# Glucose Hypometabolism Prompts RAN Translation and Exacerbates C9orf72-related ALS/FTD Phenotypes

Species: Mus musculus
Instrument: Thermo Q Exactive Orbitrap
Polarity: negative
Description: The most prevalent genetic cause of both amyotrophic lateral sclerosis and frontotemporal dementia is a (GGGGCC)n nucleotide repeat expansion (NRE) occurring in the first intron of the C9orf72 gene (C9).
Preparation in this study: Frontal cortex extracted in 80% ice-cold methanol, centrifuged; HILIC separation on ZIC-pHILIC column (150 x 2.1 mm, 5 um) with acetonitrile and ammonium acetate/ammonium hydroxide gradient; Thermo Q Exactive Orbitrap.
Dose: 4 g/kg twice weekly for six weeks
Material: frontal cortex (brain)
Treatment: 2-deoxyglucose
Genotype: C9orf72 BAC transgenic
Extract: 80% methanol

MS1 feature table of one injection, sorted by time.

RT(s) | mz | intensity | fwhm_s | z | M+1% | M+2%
568 | 382.996 | 3.0e4 | 7 | - | - | -
568 | 190.008 | 2.8e4 | 15 | - | - | -
570 | 393.080 | 2.8e5 | 6 | 1 | 15 | -
570 | 326.961 | 2.3e5 | 6 | - | - | -
570 | 275.054 | 2.1e5 | 12 | 1 | 13 | 37
570 | 383.047 | 2.1e5 | 12 | 1 | 17 | -
570 | 234.999 | 7.6e4 | 7 | - | - | -
570 | 401.057 | 7.6e4 | 12 | - | - | -
570 | 344.039 | 4.6e4 | 6 | - | - | -
571 | 235.953 | 2.2e5 | 15 | - | - | -
571 | 302.073 | 1.4e5 | 9 | - | - | -
571 | 255.019 | 9.9e4 | 12 | - | - | -
571 | 253.009 | 6.1e4 | 7 | - | - | -
571 | 306.969 | 4.9e4 | 10 | - | - | -
571 | 333.059 | 4.2e4 | 5 | - | - | -
571 | 372.970 | 3.8e4 | 7 | - | - | -
571 | 210.034 | 3.8e4 | 10 | - | - | -
571 | 338.004 | 3.4e4 | 9 | - | - | -
571 | 256.020 | 3.3e4 | 10 | - | - | -
571 | 404.123 | 2.8e4 | 6 | - | - | -
571 | 188.056 | 2.7e4 | 17 | - | - | -
572 | 164.039 | 2.0e5 | 15 | - | - | -
572 | 327.012 | 1.7e5 | 9 | - | - | -
572 | 241.094 | 1.3e5 | 10 | - | - | -
572 | 217.083 | 1.2e5 | 10 | - | - | -
572 | 221.066 | 1.2e5 | 57 | - | - | -
572 | 398.120 | 9.9e4 | 12 | - | - | -
572 | 320.062 | 9.6e4 | 6 | - | - | -
572 | 130.014 | 8.6e4 | 87 | - | - | -
572 | 215.033 | 8.5e4 | 11 | - | - | -
572 | 356.066 | 8.3e4 | 7 | - | - | -
572 | 421.028 | 7.9e4 | 8 | - | - | -
572 | 329.030 | 6.3e4 | 7 | - | - | -
572 | 410.099 | 5.3e4 | 5 | - | - | -
572 | 323.098 | 3.8e4 | 12 | - | - | -
572 | 176.056 | 3.8e4 | 9 | - | - | -
572 | 364.052 | 3.6e4 | 20 | - | - | -
572 | 367.099 | 3.1e4 | 6 | - | - | -
572 | 474.106 | 3.1e4 | 7 | - | - | -
572 | 279.098 | 3.1e4 | 7 | - | - | -
